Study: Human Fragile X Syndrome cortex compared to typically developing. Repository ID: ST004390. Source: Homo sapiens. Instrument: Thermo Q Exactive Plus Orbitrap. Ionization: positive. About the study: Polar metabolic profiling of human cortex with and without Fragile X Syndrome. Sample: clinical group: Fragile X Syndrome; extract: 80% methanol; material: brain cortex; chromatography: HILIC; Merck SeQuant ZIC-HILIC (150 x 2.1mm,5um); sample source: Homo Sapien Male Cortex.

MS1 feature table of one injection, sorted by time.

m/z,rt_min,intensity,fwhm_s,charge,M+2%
350.172,2.16,3.9e4,12,-,-
186.058,2.18,2.5e5,29,-,-
217.155,2.18,1.3e5,31,-,-
188.176,2.18,5.5e4,46,-,-
154.086,2.21,9.6e4,49,-,-
308.091,2.21,7.2e4,35,-,-
219.080,2.21,6.2e4,19,-,-
330.202,2.23,1.1e5,36,-,-
119.086,2.26,4.4e5,13,-,-
237.123,2.26,1.7e5,49,-,-
190.053,2.26,1.4e5,31,-,-
156.102,2.26,1.3e5,44,-,-
120.066,2.26,6.8e4,39,-,-
163.062,2.26,6.5e4,35,-,-
178.036,2.26,6.1e4,42,-,-
348.660,2.26,4.3e4,20,-,-
295.129,2.26,4.3e4,15,-,-
222.079,2.28,2.2e5,35,-,-
208.064,2.28,5.1e4,41,-,-
146.027,2.28,4.2e4,36,-,-
139.095,2.28,3.4e4,15,-,-
149.074,2.30,1.4e5,22,-,-
222.116,2.30,6.0e4,42,-,-
108.081,2.30,3.5e4,9,-,-
89.060,2.33,1.9e5,54,-,-
174.076,2.33,1.1e5,39,-,-
300.192,2.33,1.1e5,45,-,-
212.105,2.33,9.0e4,15,-,-
530.530,2.35,5.9e5,7,1,-
138.091,2.35,3.8e5,31,-,-
292.300,2.35,3.8e5,6,-,-
264.268,2.35,3.6e5,6,-,-
576.571,2.35,3.5e5,6,-,-
103.956,2.35,3.0e5,9,-,-
548.540,2.35,2.1e5,7,1,-
278.038,2.35,2.0e5,9,-,-
200.143,2.35,1.4e5,7,-,-
133.076,2.35,1.1e5,13,-,-
188.107,2.35,5.9e4,15,-,-
122.071,2.35,5.7e4,25,-,-
255.159,2.35,5.0e4,7,-,-
187.107,2.35,4.7e4,20,-,-
167.154,2.35,4.1e4,10,-,-
85.051,2.35,3.9e4,12,-,-
166.098,2.35,3.8e4,12,-,-
166.123,2.35,3.4e4,13,-,-
190.107,2.38,3.8e5,80,-,-
232.191,2.38,2.5e5,75,-,-
125.071,2.38,9.0e4,51,-,-
215.094,2.38,5.9e4,49,-,-
304.187,2.38,4.2e4,29,-,-
99.027,2.38,3.8e4,17,-,-
134.071,2.38,3.4e4,12,-,-
253.216,2.40,5.9e4,35,-,-
116.062,2.40,4.5e4,39,-,-
146.165,2.40,4.5e4,19,-,-
243.088,2.40,4.3e4,22,-,-
267.134,2.45,1.2e5,70,-,-
118.091,2.45,5.1e4,33,-,-
152.100,2.45,5.0e4,29,-,-
324.217,2.45,4.2e4,10,-,-
663.453,2.45,4.1e4,29,-,-
182.081,2.45,2.7e4,13,-,-
83.061,2.47,5.9e5,17,-,-
150.058,2.47,5.6e5,78,1,-
364.150,2.47,6.5e4,29,-,-
105.074,2.47,6.2e4,41,-,-
178.107,2.47,3.5e4,10,-,-
73.026,2.47,2.8e4,16,-,-
214.051,2.50,6.8e4,35,-,-
180.067,2.50,4.6e4,29,-,-
194.031,2.50,3.9e4,23,-,-
180.138,2.50,3.8e4,25,-,-
222.112,2.50,3.2e4,9,-,-
174.058,2.52,5.0e5,52,-,-
119.086,2.52,4.6e5,22,-,-
133.032,2.52,2.3e5,49,-,-
98.060,2.52,1.9e5,55,-,-
382.161,2.52,1.5e5,44,-,-
124.076,2.52,1.0e5,41,-,-
101.079,2.52,4.7e4,26,-,-
122.060,2.52,4.0e4,10,-,-
168.123,2.55,8.5e4,33,-,-
234.185,2.55,4.6e4,36,-,-
199.169,2.55,4.4e4,28,-,-
168.138,2.55,3.4e4,20,-,-
148.133,2.55,2.8e4,12,-,-
203.139,2.57,4.4e5,81,-,-
90.038,2.57,4.3e4,12,-,-
129.066,2.57,4.3e4,10,-,-
139.112,2.57,3.7e4,12,-,-
177.127,2.57,3.3e4,7,-,-
104.053,2.60,3.2e5,43,-,-
89.080,2.60,1.5e5,42,-,-
146.081,2.60,1.2e5,32,-,-
169.097,2.60,8.5e4,45,-,-
286.958,2.60,6.9e4,48,-,-
174.113,2.60,6.4e4,45,-,-
140.011,2.60,6.3e4,46,-,-
220.133,2.60,6.0e4,23,-,-
103.055,2.60,4.6e4,12,-,-
140.071,2.60,4.5e4,31,-,-
150.091,2.60,4.0e4,29,-,-
164.054,2.60,4.0e4,9,-,-
182.009,2.60,3.5e4,20,-,-
437.165,2.60,3.4e4,12,-,-
186.185,2.60,3.1e4,15,-,-
181.072,2.60,3.0e4,9,-,-
279.232,2.60,3.0e4,15,-,-
115.054,2.60,3.0e4,9,-,-
74.072,2.62,2.2e5,23,-,-
102.055,2.64,6.1e4,45,-,-
82.066,2.64,3.2e4,15,-,-
346.140,2.64,3.0e4,13,-,-
530.529,2.67,4.2e5,17,1,-
423.130,2.67,5.9e4,9,-,-
420.116,2.67,5.0e4,20,-,-
225.196,2.67,4.6e4,15,-,-
140.082,2.67,3.8e4,17,-,-
277.199,2.69,8.6e4,48,-,-
400.244,2.69,6.8e4,45,-,-
132.045,2.69,4.4e4,15,-,-
101.116,2.69,4.4e4,25,-,-
166.098,2.69,3.5e4,10,-,-
162.058,2.72,5.7e5,14,-,-
292.300,2.72,3.2e5,16,-,-
206.139,2.72,2.8e5,31,-,-
175.062,2.72,4.5e4,25,-,-
137.025,2.72,3.9e4,15,-,-
103.956,2.74,3.9e5,6,-,-
170.118,2.74,1.2e5,90,-,-
214.253,2.74,1.0e5,35,-,-
316.186,2.74,7.4e4,32,-,-
204.142,2.74,6.1e4,29,-,-
703.574,2.74,4.4e4,10,-,-
313.122,2.74,4.3e4,9,-,-
149.060,2.74,4.3e4,41,-,-
134.081,2.74,4.3e4,10,-,-
368.229,2.74,4.1e4,13,-,-
134.060,2.74,3.7e4,19,-,-
80.050,2.76,5.2e5,6,-,-
298.097,2.76,1.1e5,28,-,-
404.142,2.76,1.0e5,78,-,-
110.060,2.76,9.8e4,41,-,-
98.072,2.76,7.9e4,133,-,-
294.145,2.76,5.0e4,16,-,-
264.268,2.79,2.3e5,17,-,-
183.113,2.79,5.3e4,32,-,-
242.175,2.79,4.2e4,36,-,-
119.086,2.81,4.1e5,12,-,-
368.425,2.81,3.5e5,97,-,-
175.119,2.81,7.7e4,20,-,-
191.164,2.81,6.7e4,41,-,-
428.275,2.81,5.6e4,33,-,-
314.269,2.81,3.7e4,10,-,-
435.167,2.84,1.8e5,10,-,-
340.394,2.84,1.6e5,91,-,-
437.164,2.84,1.0e5,9,-,-
167.082,2.84,6.3e4,26,-,-
130.123,2.84,5.6e4,28,-,-
100.112,2.86,5.5e5,52,-,-
123.041,2.86,4.8e5,6,-,-
183.186,2.86,3.1e5,10,-,-
114.128,2.86,3.0e5,6,-,-
243.185,2.86,3.0e5,10,-,-
73.077,2.86,2.5e5,7,-,-
87.092,2.86,1.9e5,7,-,-
125.107,2.86,1.8e5,42,-,-
94.066,2.86,1.8e5,7,-,-
182.190,2.86,1.6e5,22,-,-
85.077,2.86,1.6e5,7,-,-
101.108,2.86,1.2e5,6,-,-
169.134,2.86,1.2e5,45,-,-
200.143,2.86,1.2e5,7,-,-
237.196,2.86,1.0e5,71,-,-
122.097,2.86,9.8e4,16,-,-
256.263,2.86,9.6e4,7,-,-
105.111,2.86,9.5e4,17,-,-
108.081,2.86,9.4e4,13,-,-
129.139,2.86,8.9e4,38,-,-
320.160,2.86,6.5e4,6,-,-
115.063,2.86,6.2e4,45,-,-
146.060,2.86,5.8e4,39,-,-
172.112,2.89,5.3e5,7,-,-
278.038,2.89,2.6e5,10,-,-
143.118,2.89,2.2e5,13,-,-
115.087,2.89,1.8e5,29,-,-
198.128,2.89,1.6e5,6,-,-
444.404,2.89,1.6e5,9,-,-
298.347,2.89,1.5e5,49,-,-
131.118,2.89,1.1e5,49,-,-
409.271,2.89,1.1e5,17,-,-
237.036,2.89,7.1e4,26,-,-
214.099,2.89,7.0e4,9,-,-
118.123,2.89,6.8e4,29,-,-
187.107,2.89,6.3e4,6,-,-
393.297,2.89,5.0e4,17,-,-
266.284,2.89,4.8e4,13,-,-
103.956,2.91,4.9e5,10,-,-
89.071,2.91,1.5e5,22,-,-
107.071,2.91,1.1e5,12,-,-
357.213,2.91,9.9e4,38,-,-
139.050,2.91,9.7e4,7,-,-
150.055,2.91,9.2e4,9,-,-
163.075,2.91,8.1e4,30,-,-
128.144,2.91,7.1e4,32,-,-
187.054,2.91,7.0e4,19,-,-
312.362,2.93,9.8e4,59,-,-
152.107,2.93,7.8e4,24,-,-
203.223,2.93,5.3e4,45,-,-
136.022,2.96,4.0e5,164,-,-
265.118,2.96,2.2e5,55,-,-
123.099,2.98,3.7e5,12,-,-
167.154,2.98,7.9e4,12,-,-
119.060,3.00,4.3e5,17,-,-
113.071,3.00,9.4e4,26,-,-
78.034,3.03,2.5e5,14,-,-
79.022,3.03,1.9e5,14,-,-
70.066,3.03,1.9e5,19,-,-
188.176,3.03,1.1e5,9,-,-
117.103,3.03,9.8e4,57,-,-
244.154,3.03,9.1e4,45,-,-
112.076,3.03,8.6e4,75,-,-
338.341,3.03,7.9e4,68,-,-
76.076,3.03,6.6e4,27,-,-
202.180,3.05,4.3e5,33,-,-
72.081,3.05,4.2e5,68,-,-
190.050,3.05,4.1e5,33,-,-
79.042,3.05,2.5e5,19,-,-
89.080,3.05,2.2e5,91,-,-
105.045,3.05,1.9e5,20,-,-
142.123,3.05,9.9e4,65,-,-
123.064,3.08,4.5e5,20,-,-
136.039,3.08,4.0e5,19,-,-
246.170,3.08,2.8e5,48,-,-
132.089,3.08,9.5e4,126,-,-
286.237,3.08,6.8e4,25,-,-
123.070,3.10,5.4e5,7,-,-
123.066,3.10,3.5e5,19,-,-
123.099,3.10,2.8e5,7,-,-
123.037,3.10,2.1e5,17,-,-
150.077,3.10,1.5e5,23,-,-
148.097,3.10,1.3e5,32,-,-
435.167,3.10,1.1e5,13,-,-
167.093,3.10,1.1e5,22,-,-
159.157,3.10,1.0e5,87,-,-
428.275,3.10,8.8e4,71,-,-
154.086,3.10,8.4e4,41,-,-
209.107,3.10,6.5e4,26,-,-
99.056,3.10,6.0e4,32,-,-
257.149,3.10,5.5e4,14,-,-
123.071,3.12,4.3e5,7,-,-
130.086,3.12,3.0e5,30,-,-
172.097,3.12,2.9e5,55,-,-
192.138,3.12,1.4e5,86,-,-
263.139,3.12,1.3e5,93,-,-
160.097,3.12,1.2e5,39,-,-
154.050,3.12,1.2e5,22,-,-
111.056,3.12,1.1e5,96,-,-
147.065,3.12,9.1e4,82,-,-
99.092,3.15,1.5e5,12,-,-
126.066,3.15,6.8e4,44,-,-
277.118,3.15,6.3e4,9,-,-
290.269,3.15,4.7e4,42,-,-
343.296,3.15,3.7e4,12,-,-
199.108,3.17,2.0e5,17,-,-
223.108,3.17,1.5e5,35,-,-
188.092,3.17,8.5e4,16,-,-
120.066,3.17,7.4e4,32,-,-
530.529,3.20,5.5e5,6,1,-
576.571,3.20,2.7e5,7,-,-
102.038,3.20,2.1e5,26,-,-
128.954,3.20,1.2e5,55,-,-
369.428,3.20,1.1e5,88,-,-
409.271,3.20,1.1e5,23,-,-
423.130,3.20,8.8e4,12,-,-
461.181,3.20,6.8e4,14,-,-
170.093,3.20,6.5e4,26,-,-
177.041,3.20,5.8e4,29,-,-
103.055,3.20,3.7e4,7,-,-
93.070,3.20,3.4e4,17,-,-
103.956,3.22,5.2e5,7,-,-
224.914,3.22,3.7e5,4,-,-
105.954,3.22,2.0e5,17,-,-
85.011,3.22,1.9e5,30,-,-
278.038,3.22,1.8e5,9,-,-
205.064,3.22,1.7e5,49,-,-
186.222,3.22,5.1e4,38,-,-
178.035,3.22,4.9e4,9,-,-
203.184,3.22,3.9e4,15,-,-
192.015,3.25,1.3e5,15,-,-
369.084,3.25,1.1e5,10,-,-
417.376,3.25,9.6e4,106,-,-
236.028,3.25,9.5e4,13,-,-
290.074,3.25,7.9e4,6,-,-
280.036,3.25,7.5e4,13,-,-
146.009,3.25,4.1e4,13,-,-
208.100,3.25,3.7e4,16,-,-
281.149,3.27,9.8e4,75,-,-
251.090,3.27,8.6e4,17,-,-
204.142,3.27,4.5e4,19,-,-
198.113,3.27,4.2e4,23,-,-
176.092,3.27,4.1e4,9,-,-
152.107,3.29,4.6e4,31,-,-
131.016,3.32,1.3e5,25,-,-
115.050,3.32,1.1e5,15,-,-
145.134,3.32,6.7e4,49,-,-
147.076,3.32,4.9e4,32,-,-
217.107,3.32,4.9e4,23,-,-
112.022,3.32,3.7e4,15,-,-
132.048,3.34,3.2e5,20,-,-
400.244,3.34,6.9e4,44,-,-
212.106,3.34,6.6e4,10,-,-
126.055,3.34,5.6e4,44,-,-
427.218,3.34,5.1e4,22,-,-
173.038,3.34,2.9e4,16,-,-
558.561,3.37,3.3e5,10,-,-
284.331,3.37,2.6e5,80,-,-
168.069,3.37,2.1e5,7,-,-
264.268,3.37,1.5e5,7,-,-
576.571,3.37,1.4e5,9,-,-
284.295,3.37,1.3e5,7,-,-
198.185,3.37,4.7e4,59,-,-
204.123,3.37,4.3e4,38,-,-
197.165,3.37,4.1e4,16,-,-
251.070,3.37,3.6e4,17,-,-
119.086,3.39,4.4e5,20,-,-
212.084,3.39,8.7e4,17,-,-
286.958,3.39,8.0e4,77,-,-
186.076,3.39,7.2e4,64,-,-
303.145,3.39,6.2e4,48,-,-
140.082,3.39,6.0e4,58,-,-
116.062,3.39,5.6e4,22,-,-
236.095,3.39,4.7e4,29,-,-
280.263,3.39,4.7e4,31,-,-
123.092,3.39,3.9e4,9,-,-
168.138,3.39,3.9e4,16,-,-
127.062,3.39,3.4e4,12,-,-
178.115,3.39,3.4e4,9,-,-
334.143,3.39,2.8e4,10,-,-
172.112,3.41,3.2e5,9,-,-
131.064,3.41,1.6e5,25,-,-
191.085,3.41,1.2e5,12,-,-
158.083,3.41,9.2e4,15,-,-
393.297,3.41,6.4e4,26,-,-
136.112,3.41,4.8e4,39,-,-
270.315,3.41,3.8e4,16,-,-
210.113,3.41,3.7e4,6,-,-
165.102,3.41,3.7e4,19,-,-
244.190,3.41,3.6e4,16,-,-
204.087,3.44,1.1e5,25,-,-
109.101,3.44,6.2e4,58,-,-
285.334,3.44,6.1e4,51,-,-
234.153,3.44,4.9e4,41,-,-
304.187,3.44,4.4e4,13,-,-
314.269,3.44,3.9e4,17,-,-
180.138,3.44,3.9e4,44,-,-
420.116,3.44,3.7e4,15,-,-
128.082,3.49,2.9e5,22,-,-
138.055,3.49,9.6e4,51,-,-
731.605,3.49,5.2e4,45,-,-
124.112,3.49,5.1e4,31,-,-
234.134,3.49,4.4e4,23,-,-
156.050,3.49,3.8e4,15,-,-
208.133,3.49,3.7e4,17,-,-
195.076,3.49,3.7e4,16,-,-
182.009,3.49,3.6e4,20,-,-
169.086,3.49,3.6e4,35,-,-
155.107,3.49,3.1e4,12,-,-
313.176,3.51,9.1e4,85,-,-
154.123,3.51,7.6e4,39,-,-
118.091,3.51,4.9e4,28,-,-
257.149,3.51,4.1e4,15,-,-
106.087,3.54,1.8e5,25,-,-
341.397,3.54,4.3e4,13,-,-
171.157,3.54,3.9e4,9,-,-
134.081,3.56,3.4e5,22,-,-
105.111,3.56,8.0e4,20,-,-
232.170,3.56,7.3e4,48,-,-
114.071,3.56,4.6e4,23,-,-
139.087,3.56,4.4e4,35,-,-
320.160,3.56,4.4e4,38,-,-
278.248,3.56,4.3e4,38,-,-
160.133,3.56,4.2e4,35,-,-
271.227,3.56,4.1e4,12,-,-
87.100,3.56,3.9e4,29,-,-
141.102,3.56,3.3e4,7,-,-
271.143,3.56,2.8e4,12,-,-
444.405,3.58,1.3e5,7,-,-
378.149,3.61,6.6e4,28,-,-
339.264,3.61,5.4e4,45,-,-
200.144,3.63,1.2e5,12,-,-
206.048,3.63,1.1e5,54,-,-
117.102,3.63,8.8e4,81,-,-
121.040,3.63,8.5e4,26,-,-
423.131,3.63,6.7e4,13,-,-
188.107,3.63,6.1e4,72,-,-
919.993,3.63,5.3e4,42,-,-
548.540,3.63,4.2e4,7,-,-
129.066,3.63,3.4e4,9,-,-
